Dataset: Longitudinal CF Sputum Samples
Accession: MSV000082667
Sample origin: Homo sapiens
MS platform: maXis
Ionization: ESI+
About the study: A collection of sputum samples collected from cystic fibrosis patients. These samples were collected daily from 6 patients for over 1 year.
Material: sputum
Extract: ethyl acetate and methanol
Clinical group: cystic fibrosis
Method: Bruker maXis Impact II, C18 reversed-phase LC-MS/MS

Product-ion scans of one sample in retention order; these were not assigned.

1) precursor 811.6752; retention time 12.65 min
124.9959 (7), 146.9820 (34), 184.0731 (100), 185.0755 (15), 195.0001 (8), 252.2610 (12), 264.2689 (39), 265.2712 (30), 267.2768 (6), 282.2823 (17), 340.2939 (6), 613.6088 (6), 624.5152 (9), 628.5405 (7), 630.6155 (24), 631.6236 (13), 742.5771 (7), 746.4944 (7), 748.5236 (6), 749.5002 (8), 751.5266 (18), 752.5259 (7), 755.4901 (6), 792.6750 (9), 793.6870 (6), 798.4814 (6), 808.5668 (9), 809.5885 (8)

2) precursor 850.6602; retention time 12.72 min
146.9866 (18), 171.0712 (7), 184.0740 (100), 185.0855 (5), 185.1011 (6), 238.2281 (5), 303.2818 (5), 415.2114 (6), 443.2173 (5), 479.3613 (6), 540.3181 (5), 546.2481 (5), 572.2665 (5), 643.6078 (6), 665.5604 (5), 722.4827 (10), 763.2307 (6), 780.5501 (22), 781.5550 (12), 783.5577 (6), 784.4846 (4), 784.5844 (7), 790.6396 (4), 791.6860 (8), 794.6065 (6), 797.5493 (5), 846.6373 (4), 848.6585 (12)

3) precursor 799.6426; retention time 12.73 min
120.9632 (2), 184.0737 (100), 185.0758 (9), 195.0036 (16), 339.1739 (2), 590.5585 (3), 591.5975 (3), 655.5676 (3), 729.5219 (4), 736.5519 (3), 737.5502 (6), 738.5453 (3), 757.5178 (3), 795.6094 (7), 796.5258 (21), 796.6009 (3), 797.5380 (13), 799.6475 (4)

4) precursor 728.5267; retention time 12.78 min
133.0994 (6), 146.9805 (23), 149.1324 (4), 155.0079 (6), 162.0310 (4), 184.0723 (100), 307.3003 (4), 337.2733 (52), 338.2794 (7), 339.2906 (26), 340.2997 (8), 392.2874 (10), 523.4702 (15), 524.4758 (8), 542.4868 (12), 544.5169 (6), 545.4498 (9), 546.4593 (4), 587.5386 (8), 590.5479 (4), 666.4919 (7), 667.5196 (4), 668.4954 (4), 669.4407 (16), 670.4568 (5), 682.4989 (9), 726.5724 (5), 728.5172 (24)

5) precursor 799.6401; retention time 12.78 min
99.0785 (4), 106.0776 (3), 113.0604 (2), 125.0023 (5), 145.0514 (3), 164.0052 (3), 167.9814 (6), 184.0733 (100), 185.0756 (8), 186.0818 (4), 195.0020 (13), 196.0092 (3), 297.2176 (3), 446.3349 (3), 461.2752 (3), 659.5371 (3), 662.5482 (3), 728.5322 (4), 736.5137 (3), 737.5411 (5), 738.5682 (3), 747.4850 (3), 795.6003 (11), 796.5306 (12), 796.6279 (8), 797.5275 (19), 797.6201 (6), 799.6497 (4)

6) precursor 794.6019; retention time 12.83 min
146.9851 (21), 149.1311 (5), 164.0071 (10), 167.9771 (4), 181.0270 (4), 184.0733 (100), 185.0785 (5), 186.0743 (9), 195.0028 (7), 237.1132 (6), 321.2795 (4), 589.5533 (34), 603.5370 (5), 604.5474 (7), 606.5516 (5), 611.5350 (12), 612.5495 (10), 653.5424 (5), 655.5698 (7), 656.5756 (8), 664.4618 (4), 728.5126 (8), 729.5198 (5), 735.5357 (65), 736.5332 (34), 737.5302 (10), 792.5891 (5), 794.6078 (60)

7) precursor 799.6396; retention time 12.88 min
146.9778 (2), 164.0042 (3), 169.1585 (3), 184.0731 (100), 185.0795 (8), 185.1217 (3), 195.0032 (7), 298.1804 (3), 459.2478 (4), 461.2643 (6), 466.2873 (3), 597.4846 (2), 605.5386 (2), 656.5247 (2), 661.5494 (5), 670.4545 (3), 729.5571 (3), 737.5322 (4), 737.5696 (7), 738.4434 (2), 738.5524 (4), 753.5013 (2), 755.7326 (3), 757.5048 (4), 795.6053 (3), 796.5312 (15), 797.5259 (11), 797.6275 (5)

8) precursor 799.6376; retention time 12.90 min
158.9644 (2), 164.0071 (6), 184.0732 (100), 185.0761 (11), 195.0007 (9), 347.0927 (2), 365.1479 (2), 373.2502 (2), 459.2469 (3), 473.3708 (2), 493.4370 (2), 582.1413 (2), 590.5601 (3), 656.5681 (2), 736.5457 (3), 737.5383 (9), 738.5319 (3), 757.5135 (3), 759.5324 (3), 795.6122 (5), 796.5180 (12), 796.6177 (5), 797.5312 (16), 797.6150 (6), 799.6409 (5)

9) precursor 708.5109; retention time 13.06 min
184.0736 (100), 185.0742 (6), 439.2058 (7), 495.2633 (45), 496.2696 (10), 497.2693 (3), 551.3306 (80), 552.3293 (22), 552.4050 (2), 552.4398 (3), 553.3334 (4), 607.3889 (84), 608.3948 (29), 609.4040 (5), 640.4954 (2), 663.4539 (73), 664.4578 (35), 665.4584 (6), 666.4562 (3), 706.5431 (6), 708.5193 (5)

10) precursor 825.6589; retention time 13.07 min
146.9801 (9), 163.1268 (5), 164.0046 (4), 165.1146 (9), 166.0995 (22), 166.1288 (5), 167.1455 (3), 184.0753 (100), 283.2607 (5), 487.2227 (3), 492.2453 (3), 628.2520 (3), 645.8810 (3), 685.4359 (5), 762.5353 (3), 763.5914 (3), 764.5532 (4), 765.5801 (4), 766.5692 (3), 768.5725 (4), 769.5413 (3), 783.5287 (4), 784.5399 (3), 785.5343 (3), 821.6278 (3), 822.5382 (3), 822.6172 (6), 823.6204 (4)

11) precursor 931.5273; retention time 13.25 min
177.0837 (6), 184.0717 (40), 196.0880 (6), 272.1513 (11), 274.1282 (6), 283.0195 (14), 286.9912 (29), 287.9931 (11), 304.9949 (20), 341.2964 (9), 369.3391 (6), 591.2697 (9), 627.2906 (10), 651.5414 (7), 653.5485 (27), 654.5408 (6), 655.5607 (56), 656.5660 (23), 725.3570 (6), 728.5148 (7), 743.5733 (6), 780.5540 (8), 794.6002 (7), 796.5002 (6), 796.5604 (10), 817.6302 (8), 928.1624 (6), 931.5271 (100)

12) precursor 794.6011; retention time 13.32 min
95.0849 (3), 146.9808 (2), 184.0725 (100), 185.0760 (6), 265.2529 (3), 339.2892 (4), 342.3092 (2), 352.2800 (3), 589.5536 (2), 590.5662 (2), 603.5264 (3), 605.5496 (36), 606.5530 (29), 607.5565 (11), 655.5585 (2), 735.5241 (10), 736.5322 (5), 792.5891 (2), 794.6023 (7)

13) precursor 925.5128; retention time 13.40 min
343.1944 (3), 361.2049 (3), 361.2768 (2), 498.2097 (3), 605.5552 (4), 641.2377 (2), 677.9714 (2), 765.4655 (2), 891.8434 (2), 909.5394 (2), 922.0082 (100), 922.1415 (4), 923.0132 (34), 924.0099 (6), 925.5119 (13)

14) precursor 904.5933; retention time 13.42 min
184.0747 (16), 247.1441 (8), 258.1469 (19), 269.2331 (11), 361.7605 (9), 366.1379 (11), 489.7400 (9), 523.2452 (8), 556.2436 (8), 588.3226 (10), 604.2736 (10), 605.5497 (21), 617.6333 (9), 627.5376 (100), 628.5386 (50), 629.5468 (41), 687.3585 (9), 701.9174 (9), 713.3898 (10), 758.4644 (13), 765.4245 (11), 773.9583 (12), 843.3715 (8), 868.4719 (11), 887.4782 (10), 901.5045 (20), 902.1794 (8), 902.5102 (17)

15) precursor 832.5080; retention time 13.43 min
86.0978 (25), 101.0697 (10), 129.1003 (20), 171.1129 (17), 184.0722 (29), 185.0757 (9), 203.1030 (100), 204.1079 (9), 242.1582 (10), 331.1973 (39), 332.1924 (9), 361.2737 (11), 430.2671 (32), 431.2610 (10), 457.2715 (11), 558.3186 (24), 605.5452 (14), 651.5308 (15), 671.4093 (32), 672.4080 (10), 696.7813 (10), 741.4704 (10), 742.4706 (19), 799.4837 (17), 804.5029 (9), 805.4952 (15), 829.6887 (11), 832.5109 (60)

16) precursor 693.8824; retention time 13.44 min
129.0999 (10), 136.0738 (11), 173.1315 (8), 215.1218 (7), 229.1584 (8), 359.8513 (7), 366.1460 (9), 472.2777 (6), 493.2295 (7), 528.5150 (7), 532.2748 (8), 541.8170 (6), 544.7875 (8), 586.5229 (8), 603.5448 (6), 615.2701 (7), 619.9912 (8), 629.3495 (10), 643.9568 (7), 653.1580 (8), 656.3668 (6), 658.5328 (6), 665.2313 (7), 668.3269 (7), 690.6189 (10), 690.8332 (8), 691.8418 (8), 693.8842 (100)

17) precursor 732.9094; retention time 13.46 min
120.0811 (18), 136.0734 (9), 163.1498 (9), 175.1246 (10), 184.0730 (32), 217.1361 (7), 307.2967 (9), 313.2715 (8), 337.2742 (23), 338.2735 (10), 339.2891 (100), 340.2944 (38), 392.2869 (27), 393.2876 (13), 589.5526 (19), 590.5576 (15), 591.5593 (19), 592.5883 (10), 642.3411 (7), 691.1119 (7), 693.7798 (8), 700.6876 (8), 702.7876 (9), 707.3942 (8), 728.1531 (15), 728.6492 (10), 730.5681 (10), 732.9012 (96)

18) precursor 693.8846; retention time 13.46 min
110.0683 (14), 112.0875 (9), 120.0814 (12), 129.0998 (15), 159.0795 (10), 168.0668 (12), 216.1346 (12), 292.1245 (11), 371.1671 (10), 402.1853 (9), 439.2257 (10), 494.2809 (11), 589.2897 (9), 592.3596 (9), 609.6854 (11), 618.5150 (9), 620.9612 (11), 624.1848 (13), 628.5922 (9), 632.5814 (11), 652.5460 (12), 655.3289 (11), 659.3475 (11), 661.8438 (12), 675.2943 (12), 682.1409 (14), 687.5249 (10), 693.8818 (100)

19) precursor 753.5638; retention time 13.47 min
110.0740 (11), 269.2300 (14), 307.3001 (18), 337.2750 (16), 339.2960 (13), 361.2733 (100), 362.2727 (16), 392.2941 (48), 393.2874 (30), 485.2962 (11), 549.0717 (12), 604.6860 (12), 611.5363 (17), 612.5410 (11), 613.5558 (49), 614.5561 (23), 615.5663 (12), 640.5684 (12), 671.4939 (12), 676.7270 (11), 695.2802 (15), 705.4858 (10), 725.8667 (21), 731.8077 (11), 741.4367 (11), 748.2885 (11), 751.0839 (13), 751.4192 (17)

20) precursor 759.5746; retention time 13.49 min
86.0970 (9), 184.0730 (100), 199.1749 (9), 274.0932 (10), 339.2830 (12), 342.3064 (9), 531.2745 (11), 575.4992 (17), 577.5207 (72), 578.5159 (28), 579.4434 (10), 586.7254 (9), 605.5757 (11), 617.5867 (12), 619.6147 (10), 663.7599 (11), 685.0231 (10), 689.8860 (10), 719.5255 (14), 724.6173 (12), 737.5638 (15), 749.8320 (9), 756.0175 (15), 757.1935 (10), 757.2447 (11), 757.5532 (15), 757.9233 (18), 759.5694 (49)

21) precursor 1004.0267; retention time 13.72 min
574.2744 (10), 630.1251 (7), 650.7672 (7), 806.2878 (7), 812.6469 (5), 818.4586 (8), 867.9553 (6), 871.0254 (6), 875.1550 (10), 898.7714 (7), 904.8019 (10), 908.6820 (7), 916.4843 (5), 921.7183 (6), 928.2122 (7), 944.0013 (100), 944.1493 (13), 944.2894 (6), 944.9794 (13), 945.1016 (10)
